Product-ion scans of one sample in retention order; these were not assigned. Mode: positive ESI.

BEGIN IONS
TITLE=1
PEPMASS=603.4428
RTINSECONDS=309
133.0834 7
178.0834 8
295.0850 5
304.9799 7
311.0693 7
349.3024 5
585.5050 6
601.2955 6
601.4301 8
603.4456 100
END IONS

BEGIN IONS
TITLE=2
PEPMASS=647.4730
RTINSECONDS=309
101.1008 5
200.8480 6
291.2134 5
337.1058 65
338.1074 17
365.1302 6
549.7796 5
586.9774 6
645.3960 5
647.4709 100
END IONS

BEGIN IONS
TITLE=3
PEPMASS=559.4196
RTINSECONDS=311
117.0876 5
297.1565 5
313.0196 5
350.1512 5
365.2944 6
413.3245 7
556.3399 6
557.4127 9
557.8865 5
559.4166 100
END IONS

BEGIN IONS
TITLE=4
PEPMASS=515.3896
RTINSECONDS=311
130.0488 7
221.0022 6
263.1731 6
284.2515 8
350.1744 6
369.2473 6
508.2382 6
513.2873 11
513.3455 6
515.3886 100
END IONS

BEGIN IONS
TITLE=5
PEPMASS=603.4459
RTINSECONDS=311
210.0391 5
243.1740 6
303.2267 5
337.1064 5
348.2263 4
424.1964 4
478.1959 5
600.4180 11
601.4168 6
603.4432 100
END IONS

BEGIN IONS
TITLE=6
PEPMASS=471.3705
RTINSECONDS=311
126.0506 8
133.0934 7
179.1022 9
194.9084 9
340.2087 8
379.2310 10
409.3126 8
423.3199 11
469.3380 14
471.3657 100
END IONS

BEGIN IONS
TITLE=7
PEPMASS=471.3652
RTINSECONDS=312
188.0947 6
219.1278 5
227.1479 6
245.1677 5
269.2302 6
298.6775 7
423.3221 5
451.3658 6
469.3421 7
471.3698 100
END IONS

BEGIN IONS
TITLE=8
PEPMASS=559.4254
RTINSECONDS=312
160.0931 9
184.9788 6
270.9990 5
300.8052 5
388.3106 6
497.3328 7
499.3651 8
557.3577 10
557.4985 7
559.4211 100
END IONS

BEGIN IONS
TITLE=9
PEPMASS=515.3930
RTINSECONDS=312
101.0559 5
155.0060 4
167.0778 5
173.0730 5
211.0835 5
365.1335 4
431.2365 5
447.0125 3
513.3626 6
515.3908 100
END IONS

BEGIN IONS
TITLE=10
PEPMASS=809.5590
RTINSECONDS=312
121.0224 8
184.0710 18
281.1384 8
295.1927 10
495.3281 10
496.2512 11
497.3631 9
526.9588 9
806.5263 16
809.5619 100
END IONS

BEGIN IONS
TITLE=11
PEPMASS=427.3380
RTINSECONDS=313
81.0654 7
145.1020 9
155.1068 7
186.1314 8
311.2468 7
347.3167 10
411.3602 10
425.2924 13
425.3549 7
427.3391 100
END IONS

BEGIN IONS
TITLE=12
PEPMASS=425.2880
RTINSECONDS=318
82.9353 6
127.0745 4
197.0122 4
378.2754 4
387.3263 3
388.8675 3
409.3669 4
423.1603 4
423.2953 5
425.2871 100
END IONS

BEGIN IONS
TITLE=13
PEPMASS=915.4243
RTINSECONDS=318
495.3150 3
545.2458 4
589.4633 3
601.2509 5
601.3130 100
602.3210 26
603.3132 11
657.9688 3
899.9468 3
915.4185 4
END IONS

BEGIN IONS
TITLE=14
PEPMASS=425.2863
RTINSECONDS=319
98.1001 12
180.9903 9
183.1104 6
217.0294 6
349.1814 7
365.1322 10
365.2098 9
407.2313 7
419.2142 6
425.2904 100
END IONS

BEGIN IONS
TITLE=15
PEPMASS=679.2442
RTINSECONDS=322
115.9589 7
249.0760 7
297.0986 8
337.1068 70
338.1221 15
357.1783 8
365.1358 100
366.1368 12
367.1610 13
505.3328 6
END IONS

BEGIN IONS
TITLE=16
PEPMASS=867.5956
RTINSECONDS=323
117.0863 6
161.0916 7
233.1694 11
244.1699 7
363.2263 7
482.4950 6
636.8488 6
863.9651 7
864.5806 6
867.6015 100
END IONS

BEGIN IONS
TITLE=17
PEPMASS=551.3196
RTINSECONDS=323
151.0660 8
159.0824 9
225.0427 10
337.0620 8
337.0971 11
392.1740 8
475.7993 10
549.3334 9
549.3817 16
551.3166 100
END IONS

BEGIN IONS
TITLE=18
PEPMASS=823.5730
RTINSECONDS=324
117.0826 7
157.1225 5
175.1328 11
251.1952 6
293.1646 6
337.1069 7
483.3484 5
489.9652 5
599.4258 6
823.5718 100
END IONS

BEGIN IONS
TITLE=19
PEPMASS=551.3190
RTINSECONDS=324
231.0605 14
337.1013 23
359.9163 12
365.1761 12
397.3211 14
415.8725 12
463.9900 16
514.2191 17
548.0524 16
551.3177 100
END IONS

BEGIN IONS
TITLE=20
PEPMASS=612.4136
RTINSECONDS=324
85.0947 15
244.1613 11
274.0566 16
283.2563 13
337.1043 12
501.2690 20
609.3819 13
610.3265 17
610.5651 31
612.4156 100
END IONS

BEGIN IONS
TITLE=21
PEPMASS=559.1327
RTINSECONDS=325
200.1143 4
267.0227 4
300.0541 4
311.1592 3
356.0654 5
357.0846 5
372.1069 5
373.0945 5
399.3005 5
559.1309 100
END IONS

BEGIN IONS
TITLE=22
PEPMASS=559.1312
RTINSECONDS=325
166.1192 2
200.1175 2
226.0619 2
299.0672 2
355.0737 4
357.0787 4
371.1069 6
373.1026 4
374.1039 3
559.1302 100
END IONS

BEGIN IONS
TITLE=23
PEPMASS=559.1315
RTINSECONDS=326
151.0984 8
206.8963 8
233.0893 8
267.1559 8
301.2072 10
356.0789 13
357.0769 11
519.3019 10
556.3757 8
559.1308 100
END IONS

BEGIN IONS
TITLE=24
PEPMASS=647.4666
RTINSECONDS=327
101.0861 2
117.0855 3
205.0818 3
233.1709 3
271.1462 3
337.1041 62
338.1078 7
365.1302 4
644.4230 4
647.4702 100
END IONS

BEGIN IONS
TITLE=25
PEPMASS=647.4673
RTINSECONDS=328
108.0773 6
115.0720 8
166.1221 7
175.1300 8
182.1016 6
297.2478 6
337.1042 100
338.1099 11
556.4982 6
647.4715 71
END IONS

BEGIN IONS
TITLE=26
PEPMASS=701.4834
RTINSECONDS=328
163.1431 8
275.1036 8
365.1339 16
411.3313 7
446.7854 10
455.3414 8
613.3682 9
644.0120 6
672.8553 7
701.4867 100
END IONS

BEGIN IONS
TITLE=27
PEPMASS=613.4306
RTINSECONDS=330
108.0817 14
203.0491 7
292.8936 6
365.1266 8
610.7143 9
611.3226 7
611.4047 16
611.4578 7
611.9051 11
613.4277 100
END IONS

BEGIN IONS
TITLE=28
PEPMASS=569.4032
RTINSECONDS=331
124.0832 11
139.1081 9
308.9028 8
337.1156 8
340.1792 7
348.9120 7
566.6271 17
567.3196 12
567.3786 11
569.4058 100
END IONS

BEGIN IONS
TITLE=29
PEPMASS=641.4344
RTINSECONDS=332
117.0871 7
166.1256 6
204.1550 6
233.0758 6
311.2871 7
337.0984 6
577.9126 7
639.4728 8
639.9033 7
641.4363 100
END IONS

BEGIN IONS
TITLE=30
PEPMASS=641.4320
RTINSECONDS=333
108.0843 9
117.0854 5
171.0155 6
173.0653 6
200.1739 5
283.2598 5
284.2624 7
367.2626 5
638.9633 7
641.4368 100
END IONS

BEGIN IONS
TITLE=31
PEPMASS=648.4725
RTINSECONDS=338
101.0839 5
108.0813 10
117.0810 14
137.1040 13
175.1321 13
204.1541 5
233.1797 6
337.1041 100
338.1105 21
646.4556 5
END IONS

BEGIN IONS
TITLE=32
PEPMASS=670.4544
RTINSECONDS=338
117.0849 25
312.3171 21
331.2289 22
667.4576 84
667.7930 89
668.1288 75
668.4694 63
668.7379 21
668.7912 21
670.4562 100
END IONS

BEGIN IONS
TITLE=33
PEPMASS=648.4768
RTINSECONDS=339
108.0801 9
117.0866 17
137.1024 6
157.1168 6
166.1257 8
175.1300 7
204.1534 7
233.1744 9
337.1049 100
338.1111 14
END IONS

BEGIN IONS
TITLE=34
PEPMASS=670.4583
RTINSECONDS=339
108.0806 6
331.2278 7
365.1398 10
389.2437 5
645.5952 6
667.4682 24
667.7898 23
668.1140 17
668.4694 5
670.4540 100
END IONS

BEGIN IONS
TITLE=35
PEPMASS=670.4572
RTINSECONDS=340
79.0458 5
108.0791 4
115.0676 4
244.1623 6
614.3200 5
667.4560 31
667.7931 22
668.1193 14
668.4720 5
670.4574 100
END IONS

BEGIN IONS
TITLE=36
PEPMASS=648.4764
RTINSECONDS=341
108.0806 12
115.0670 9
117.0862 13
157.1204 6
166.1266 11
175.1302 8
233.1707 16
337.1041 100
338.1058 13
645.4897 7
END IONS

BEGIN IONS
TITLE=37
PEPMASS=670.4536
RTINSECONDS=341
108.0780 8
263.2424 8
337.1037 12
641.4880 12
667.1118 8
667.4598 50
667.7857 47
668.1203 35
668.7958 8
670.4591 100
END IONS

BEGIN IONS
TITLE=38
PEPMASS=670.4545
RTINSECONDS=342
175.1302 12
215.1508 11
233.1738 13
337.1123 11
667.4571 72
667.7939 76
668.1274 58
668.1740 15
668.4698 35
670.4501 100
END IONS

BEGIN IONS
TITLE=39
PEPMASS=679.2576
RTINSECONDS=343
204.1512 6
337.1028 56
338.1017 17
365.1352 100
366.1374 25
367.1234 7
438.2969 7
564.3990 5
573.7164 5
676.4395 5
END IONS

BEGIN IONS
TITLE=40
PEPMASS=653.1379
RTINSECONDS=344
108.0795 10
157.1257 3
166.1243 9
175.1289 4
233.1721 4
337.1044 100
338.1082 22
346.9826 3
355.0654 10
447.2965 4
END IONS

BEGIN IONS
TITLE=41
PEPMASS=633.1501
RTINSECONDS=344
87.0400 3
117.0907 4
223.0623 4
225.0587 4
355.0707 4
356.0702 4
371.1023 5
372.0999 3
373.0987 11
633.1490 100
END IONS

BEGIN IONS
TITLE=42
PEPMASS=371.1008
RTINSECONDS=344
223.0202 11
269.9807 11
285.0042 41
285.2166 10
287.0034 23
299.0615 19
331.3014 10
355.0701 100
356.0724 25
357.0679 11
END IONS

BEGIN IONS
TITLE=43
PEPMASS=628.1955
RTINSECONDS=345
223.0635 46
225.0384 19
285.0091 19
299.0653 28
355.0682 53
356.0644 20
371.0998 100
372.0978 29
373.1018 29
445.1237 18
END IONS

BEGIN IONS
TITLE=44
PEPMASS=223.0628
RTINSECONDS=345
82.9352 35
153.9579 29
155.9771 38
156.9805 41
182.9536 73
200.9675 100
206.0842 33
208.0257 29
221.1580 37
223.0632 92
END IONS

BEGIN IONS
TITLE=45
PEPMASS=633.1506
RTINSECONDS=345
108.0798 16
117.0842 15
174.1211 8
223.0534 10
287.0106 7
371.1038 10
373.0981 10
401.1367 7
431.1060 10
633.1500 100
END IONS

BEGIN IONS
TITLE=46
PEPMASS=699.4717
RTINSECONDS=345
197.0820 11
273.1897 11
297.1750 10
309.1849 10
325.2004 12
337.1008 16
366.1584 11
383.1620 12
697.6105 18
699.4741 100
END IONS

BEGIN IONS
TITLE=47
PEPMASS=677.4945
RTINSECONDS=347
108.0813 16
117.0874 30
137.1033 20
166.1250 16
175.1306 33
204.1525 15
233.1719 28
337.1043 68
365.1367 100
366.1384 21
END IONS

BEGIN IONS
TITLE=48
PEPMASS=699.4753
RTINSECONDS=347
108.0881 7
157.1149 6
175.1291 6
248.2274 5
282.6987 5
337.1054 10
389.2542 6
409.1893 5
697.0078 6
699.4792 100
END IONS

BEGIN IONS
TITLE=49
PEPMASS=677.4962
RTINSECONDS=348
108.0819 18
117.0873 15
166.1201 10
175.1347 10
233.1754 13
337.1026 68
338.1070 9
365.1364 100
366.1393 22
675.4431 12
END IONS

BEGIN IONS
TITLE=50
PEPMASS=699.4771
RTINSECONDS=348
111.0653 5
186.1198 11
223.0613 5
273.1811 6
392.9161 8
673.0731 5
688.4547 5
696.5591 7
697.5531 6
699.4700 100
END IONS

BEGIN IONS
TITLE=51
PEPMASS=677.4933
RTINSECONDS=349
108.0800 20
137.1022 9
146.1061 8
166.1263 12
173.1029 8
175.1305 23
195.1497 9
337.1018 74
365.1364 100
366.1386 34
END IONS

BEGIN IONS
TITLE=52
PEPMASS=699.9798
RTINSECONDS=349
115.0710 8
117.9612 8
331.7448 7
337.1015 16
352.0132 7
516.8849 10
647.9271 7
683.4222 8
698.2616 9
699.9774 100
END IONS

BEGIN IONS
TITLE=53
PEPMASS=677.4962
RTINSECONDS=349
108.0808 11
166.1225 9
175.1279 13
204.1557 10
231.1564 9
233.1729 12
337.1057 50
338.1052 13
365.1370 100
366.1435 16
END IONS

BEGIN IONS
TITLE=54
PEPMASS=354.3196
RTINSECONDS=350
121.0663 19
131.0877 23
141.1067 12
147.0824 19
207.1185 14
313.2901 21
314.2946 12
331.2999 100
332.3134 13
354.3214 33
END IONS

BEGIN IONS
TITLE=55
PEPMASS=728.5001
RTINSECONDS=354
108.0796 6
117.1114 6
157.0973 11
216.1593 7
303.2363 8
337.1063 64
338.1024 11
413.2665 9
726.0259 8
728.5009 100
END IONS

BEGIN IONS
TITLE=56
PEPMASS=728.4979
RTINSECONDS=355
137.1064 6
166.1197 8
244.1736 6
309.2274 5
337.1031 36
338.1066 8
621.4421 5
679.4547 9
725.5241 7
728.4969 100
END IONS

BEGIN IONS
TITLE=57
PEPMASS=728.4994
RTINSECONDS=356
117.0866 10
175.1309 11
176.1331 8
195.1465 16
196.1365 9
273.1857 8
337.1030 18
726.0071 7
726.5413 7
728.4954 100
END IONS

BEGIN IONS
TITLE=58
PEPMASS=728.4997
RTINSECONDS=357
117.0873 11
158.1262 5
166.1273 5
215.1553 11
337.1046 9
349.2574 6
448.3284 5
686.4363 5
726.5158 8
728.4962 100
END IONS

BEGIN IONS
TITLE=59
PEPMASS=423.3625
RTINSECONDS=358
109.0959 14
121.0965 18
135.1125 13
205.1974 16
217.1945 14
233.1888 13
327.2709 84
328.2708 26
339.2662 21
423.3672 100
END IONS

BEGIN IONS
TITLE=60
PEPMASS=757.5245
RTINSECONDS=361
101.0935 8
186.1192 7
215.1451 7
244.1440 7
287.1922 8
365.1296 16
601.4840 7
706.2760 7
739.8528 8
757.5209 100
END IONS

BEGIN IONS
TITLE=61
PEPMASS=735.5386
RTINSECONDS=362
101.0886 22
117.0870 65
137.1033 29
157.1194 28
166.1194 26
175.1284 100
204.1527 45
233.1733 76
291.2142 41
349.2573 27
END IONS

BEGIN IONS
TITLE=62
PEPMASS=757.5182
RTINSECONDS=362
117.0864 7
157.1219 6
215.1428 9
338.1029 7
636.8158 6
737.4931 7
746.5128 6
754.5281 10
755.5389 10
757.5193 100
END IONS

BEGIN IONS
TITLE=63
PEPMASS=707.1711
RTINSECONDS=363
299.0675 11
357.0667 11
365.1364 14
372.1071 8
373.0995 6
374.1077 6
430.0934 6
431.0911 6
447.1234 7
707.1700 100
END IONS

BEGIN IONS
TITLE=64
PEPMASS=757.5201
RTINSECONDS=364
117.0870 4
175.1294 5
337.1055 4
389.2553 4
397.2168 4
505.3354 6
621.4410 4
746.5374 5
755.0406 7
757.5167 100
END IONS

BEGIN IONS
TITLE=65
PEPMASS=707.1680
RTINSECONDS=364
301.0664 6
355.0717 8
356.0758 8
357.0639 13
365.1326 14
372.1062 7
373.1028 9
446.1151 6
447.1148 6
707.1675 100
END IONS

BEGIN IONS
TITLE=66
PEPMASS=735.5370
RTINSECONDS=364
108.0809 53
115.0697 29
117.0862 100
137.1041 31
157.1186 31
166.1245 27
175.1298 89
204.1509 47
233.1749 59
291.2130 32
END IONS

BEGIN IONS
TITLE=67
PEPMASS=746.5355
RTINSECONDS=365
175.1301 40
186.1213 62
215.1402 63
273.1859 100
389.2523 57
429.2786 28
505.3391 31
743.0034 46
743.4909 35
744.8405 59
END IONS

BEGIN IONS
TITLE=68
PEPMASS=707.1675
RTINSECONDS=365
101.0848 14
291.2123 14
301.0844 12
337.1091 15
357.0684 18
365.1361 80
366.1331 30
372.1047 17
705.3763 14
707.1719 100
END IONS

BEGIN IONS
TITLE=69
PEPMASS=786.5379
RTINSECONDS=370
215.1505 5
233.1709 6
264.2052 5
337.1031 8
365.1364 12
380.2677 6
475.0834 5
745.0289 6
784.0583 13
786.5409 100
END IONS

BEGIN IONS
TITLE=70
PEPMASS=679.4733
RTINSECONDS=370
190.9014 10
247.8304 10
337.1055 40
338.1098 20
365.1361 100
366.1385 21
438.3456 8
438.7939 12
496.3458 8
677.1193 10
END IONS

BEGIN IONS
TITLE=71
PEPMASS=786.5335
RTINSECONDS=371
117.0823 6
215.1517 6
264.1825 8
331.2327 16
340.7291 6
365.1456 8
389.2514 7
784.0508 12
784.5618 8
786.5390 100
END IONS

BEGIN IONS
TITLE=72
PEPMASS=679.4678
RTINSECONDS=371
267.1727 11
293.2094 10
337.1041 97
338.1108 33
365.1393 100
366.1387 38
391.2511 14
563.3739 11
621.4246 10
679.4595 10
END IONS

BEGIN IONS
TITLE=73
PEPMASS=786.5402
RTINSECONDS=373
87.0410 4
117.0874 5
186.1242 10
331.2301 4
337.1060 4
365.1360 11
389.2505 4
783.0488 6
784.5656 11
786.5403 100
END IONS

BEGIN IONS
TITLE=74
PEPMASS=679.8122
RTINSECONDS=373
117.0865 14
175.1324 7
186.1247 8
244.1693 11
337.1079 44
338.1065 11
365.1354 100
366.1377 29
438.2880 14
441.3112 7
END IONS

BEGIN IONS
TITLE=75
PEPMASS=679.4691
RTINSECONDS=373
99.0745 8
101.0904 8
247.8274 13
273.1876 12
337.1053 47
338.1111 17
365.1357 100
366.1422 31
467.3023 10
679.4662 14
END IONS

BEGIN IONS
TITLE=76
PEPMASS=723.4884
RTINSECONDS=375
166.1257 14
439.2043 16
495.2671 26
551.3231 18
552.3282 15
607.3881 49
663.4534 100
664.4536 45
665.4500 14
685.4406 25
END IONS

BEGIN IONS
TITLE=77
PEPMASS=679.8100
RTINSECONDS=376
117.0868 16
186.1278 10
267.1830 10
337.1075 59
338.1173 8
365.1358 100
366.1380 19
380.2530 10
447.2852 8
621.4147 7
END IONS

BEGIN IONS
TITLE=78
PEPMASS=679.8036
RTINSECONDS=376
117.0862 14
248.1642 13
267.1785 11
305.8704 13
337.1052 60
338.0985 9
365.1346 100
366.1383 14
409.7692 10
663.4474 13
END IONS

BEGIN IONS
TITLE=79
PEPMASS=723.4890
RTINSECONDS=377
495.2668 19
551.3305 28
552.3329 9
607.3919 63
608.3972 21
663.4562 100
664.4567 39
665.4604 10
685.4332 25
686.4387 11
END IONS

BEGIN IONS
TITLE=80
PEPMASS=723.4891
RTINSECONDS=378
495.2640 24
496.2673 8
551.3301 38
552.3291 13
607.3911 46
608.3939 23
609.3962 10
663.4525 100
664.4547 56
685.4338 30
END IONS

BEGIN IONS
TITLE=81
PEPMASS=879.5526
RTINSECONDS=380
99.0718 4
117.0865 6
211.0781 4
213.0985 4
217.1036 100
217.1382 9
218.1048 19
359.2635 4
537.4750 4
597.3566 4
END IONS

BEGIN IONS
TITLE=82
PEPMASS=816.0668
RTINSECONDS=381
117.0908 9
152.0826 4
175.1305 5
331.2214 6
337.1061 7
535.3487 4
813.0723 9
813.5886 11
814.5484 18
816.0622 100
END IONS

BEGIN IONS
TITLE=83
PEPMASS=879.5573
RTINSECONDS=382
116.0878 4
117.0817 3
176.1334 4
217.1026 100
218.1059 11
433.3041 7
437.2398 4
587.7755 4
768.9470 3
815.8134 3
END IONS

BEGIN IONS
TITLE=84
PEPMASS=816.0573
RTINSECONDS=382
117.0858 5
160.0979 6
166.1282 8
215.1417 8
291.2182 6
337.0952 6
812.5811 5
813.5899 11
814.5490 16
816.0630 100
END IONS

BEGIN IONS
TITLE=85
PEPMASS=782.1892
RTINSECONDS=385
299.0560 16
299.0774 18
357.0666 38
358.0773 20
359.0246 21
371.1028 16
372.0971 22
373.1033 45
374.1046 26
782.1907 100
END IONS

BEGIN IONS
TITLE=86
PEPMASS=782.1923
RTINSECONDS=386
337.1020 15
372.1032 18
373.0974 25
374.0956 18
431.0912 19
447.1273 14
449.1162 18
663.4636 15
779.8557 14
782.1946 100
END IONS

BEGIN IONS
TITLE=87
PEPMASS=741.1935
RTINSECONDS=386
239.0935 22
281.0511 17
299.0598 100
300.0646 25
355.0730 32
360.0290 21
415.0350 26
429.0898 61
503.1073 62
504.1079 28
END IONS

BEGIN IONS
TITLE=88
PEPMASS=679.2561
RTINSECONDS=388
117.0959 8
175.1319 8
281.9404 7
337.1078 54
365.1361 100
366.1361 13
496.3329 8
505.2776 7
663.4654 11
664.4705 9
END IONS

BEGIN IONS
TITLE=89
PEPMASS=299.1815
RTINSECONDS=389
89.0542 9
193.0756 5
211.0609 5
253.1712 7
257.2568 5
279.2291 5
280.2260 5
283.1778 6
297.2333 5
299.1818 100
END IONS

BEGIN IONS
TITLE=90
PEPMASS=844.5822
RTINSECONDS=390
117.0917 10
175.1273 12
233.1734 11
371.2419 11
841.5863 32
841.9085 19
842.2604 27
842.5962 21
842.6754 11
844.5781 100
END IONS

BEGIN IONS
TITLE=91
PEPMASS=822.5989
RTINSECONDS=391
99.0756 45
101.0911 46
108.0814 47
117.0877 100
137.1027 40
175.1300 84
204.1507 40
233.1726 84
262.2029 34
291.2119 50
END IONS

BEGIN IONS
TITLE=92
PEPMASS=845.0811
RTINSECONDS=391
157.1230 9
273.0352 6
273.1823 6
325.8849 6
841.5715 11
841.8921 12
842.2408 15
842.5942 12
843.5740 15
845.0811 100
END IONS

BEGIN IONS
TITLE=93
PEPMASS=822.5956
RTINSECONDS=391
108.0811 48
117.0857 54
137.1030 48
166.1229 37
175.1292 100
195.1467 55
233.1729 75
262.1945 53
291.2174 54
407.2960 37
END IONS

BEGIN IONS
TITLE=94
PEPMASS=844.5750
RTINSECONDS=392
117.0867 9
175.1318 10
233.1751 13
337.0971 6
584.3904 6
841.5885 7
841.9054 8
842.2602 13
842.6060 13
844.5792 100
END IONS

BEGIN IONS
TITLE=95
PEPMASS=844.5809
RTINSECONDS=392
157.1217 9
176.7920 8
505.3271 9
563.3793 7
796.5524 8
841.5790 17
841.9088 16
842.2588 9
842.5991 19
844.5779 100
END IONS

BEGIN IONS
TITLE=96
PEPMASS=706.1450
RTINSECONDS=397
108.0802 24
137.1038 12
175.1263 19
233.1791 20
305.8663 18
337.1029 16
365.1343 100
366.1411 21
704.4877 12
706.1485 43
END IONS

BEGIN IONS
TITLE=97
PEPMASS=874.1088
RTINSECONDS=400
157.1212 14
166.1282 14
233.1802 20
284.1892 15
640.9490 14
669.4535 15
871.1205 24
872.1325 19
872.5922 16
874.1049 100
END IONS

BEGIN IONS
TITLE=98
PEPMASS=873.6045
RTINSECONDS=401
248.1650 7
311.2006 9
409.2757 6
490.3036 7
612.4094 7
772.3032 7
870.5958 8
871.1058 9
871.6313 11
873.6011 100
END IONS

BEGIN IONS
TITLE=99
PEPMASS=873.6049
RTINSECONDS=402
149.0609 10
175.1283 8
235.1652 8
325.8858 8
506.3283 9
556.4117 10
564.3867 8
797.5339 10
871.6460 19
873.5972 100
END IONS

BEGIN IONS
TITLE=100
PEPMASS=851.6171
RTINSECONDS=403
108.0834 36
117.0901 37
175.1316 100
204.1514 53
215.1624 21
233.1714 67
262.1961 38
291.2168 42
320.2369 26
349.2615 28
END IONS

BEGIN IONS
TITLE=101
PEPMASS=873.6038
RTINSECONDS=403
81.0219 6
273.1689 5
389.2535 5
435.2687 4
496.3317 6
680.4902 4
871.1207 10
871.6058 9
872.0942 5
873.6049 100
END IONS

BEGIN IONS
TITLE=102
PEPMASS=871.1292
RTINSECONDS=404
87.0333 54
186.1198 54
198.1142 51
310.2221 56
447.2902 52
563.3738 100
634.0317 56
783.7188 56
853.6293 52
871.1298 56
END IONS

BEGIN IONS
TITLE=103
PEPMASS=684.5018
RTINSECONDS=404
99.0752 27
108.0804 86
115.0690 34
117.0859 76
137.1016 26
157.1218 22
175.1324 100
195.1467 23
233.1770 42
291.2108 33
END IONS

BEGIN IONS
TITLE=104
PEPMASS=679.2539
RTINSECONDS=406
117.0855 17
137.1066 11
160.9750 5
215.1678 7
337.1073 32
338.1006 14
365.1357 100
366.1406 23
367.1479 6
542.3815 5
END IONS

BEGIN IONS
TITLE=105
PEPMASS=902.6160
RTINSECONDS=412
206.1423 8
215.1440 9
262.2021 12
292.2859 8
320.2477 9
345.9200 9
577.5292 8
737.4782 8
900.6302 19
902.6200 100
END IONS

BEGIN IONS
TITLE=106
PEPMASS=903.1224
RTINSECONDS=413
244.1679 13
337.1038 17
389.2463 23
397.2580 14
426.2335 13
748.0829 14
900.1318 17
901.1583 35
901.6174 14
903.1161 100
END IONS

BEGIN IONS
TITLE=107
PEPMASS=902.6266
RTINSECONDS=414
260.8889 7
369.1226 5
679.4587 7
704.2584 6
795.5439 9
900.1485 9
900.6265 13
900.6588 15
900.7835 7
902.6196 100
END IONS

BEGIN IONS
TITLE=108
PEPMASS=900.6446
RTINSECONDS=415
117.0865 100
233.1701 36
305.1579 32
395.8760 33
425.3221 34
447.2956 32
496.8338 33
534.6584 35
635.0727 32
900.6544 91
END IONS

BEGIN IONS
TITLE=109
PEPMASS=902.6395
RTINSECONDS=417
117.0769 46
195.1460 74
271.2061 54
302.2076 38
594.1265 41
737.5142 51
849.9268 40
862.2928 59
900.1536 100
900.6378 51
END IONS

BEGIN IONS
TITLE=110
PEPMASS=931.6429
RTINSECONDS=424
175.1099 8
248.1246 9
331.2090 9
348.7600 9
505.3395 9
529.7675 11
588.9828 9
846.9964 10
929.1656 15
931.6486 100
END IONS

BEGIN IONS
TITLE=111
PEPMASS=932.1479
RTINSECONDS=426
207.1432 11
279.9781 10
563.3760 11
798.5007 11
887.0390 12
897.6435 11
921.1370 8
929.2028 8
929.6578 15
932.1478 100
END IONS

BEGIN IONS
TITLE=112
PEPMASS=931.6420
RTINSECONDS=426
99.0771 11
175.1306 15
274.2078 12
738.5234 13
786.5441 15
790.0961 13
928.6816 13
929.2437 13
929.6774 23
931.6426 100
END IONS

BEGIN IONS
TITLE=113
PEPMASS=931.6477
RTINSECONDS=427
156.9948 6
176.9900 5
233.1717 6
273.1858 8
360.7493 6
563.3873 6
846.5118 8
929.1519 15
929.6748 13
931.6439 100
END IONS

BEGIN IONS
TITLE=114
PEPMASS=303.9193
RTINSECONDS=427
211.9090 22
233.8975 22
236.8992 47
251.9059 25
252.8987 56
254.9082 20
261.8916 25
270.9112 42
280.9008 100
282.8987 30
END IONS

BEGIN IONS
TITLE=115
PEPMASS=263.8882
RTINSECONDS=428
201.8592 7
207.8796 8
209.8987 8
240.9042 7
243.8777 12
252.9053 8
260.8741 9
261.1332 13
262.1331 100
263.8875 8
END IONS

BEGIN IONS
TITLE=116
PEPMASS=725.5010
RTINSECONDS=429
117.0866 20
232.7996 15
495.2748 28
551.3273 39
554.3820 16
607.3917 39
608.3954 16
663.4531 100
664.4586 17
665.4606 20
END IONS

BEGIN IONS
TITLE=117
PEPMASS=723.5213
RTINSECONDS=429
108.0770 15
117.0867 22
175.1322 27
267.1890 16
409.7589 21
495.2636 26
520.2913 15
607.3854 36
663.4507 100
664.4466 48
END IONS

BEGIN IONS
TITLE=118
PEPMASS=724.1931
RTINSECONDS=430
117.0852 18
273.2096 14
338.1269 14
409.2637 17
495.2703 19
551.3310 31
552.3194 17
607.3907 27
663.4565 100
664.4559 37
END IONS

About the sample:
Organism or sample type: Homo sapiens
Mass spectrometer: maXis
Material: feces
Clinical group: healthy
Dataset: DrugMetabolism
Accession: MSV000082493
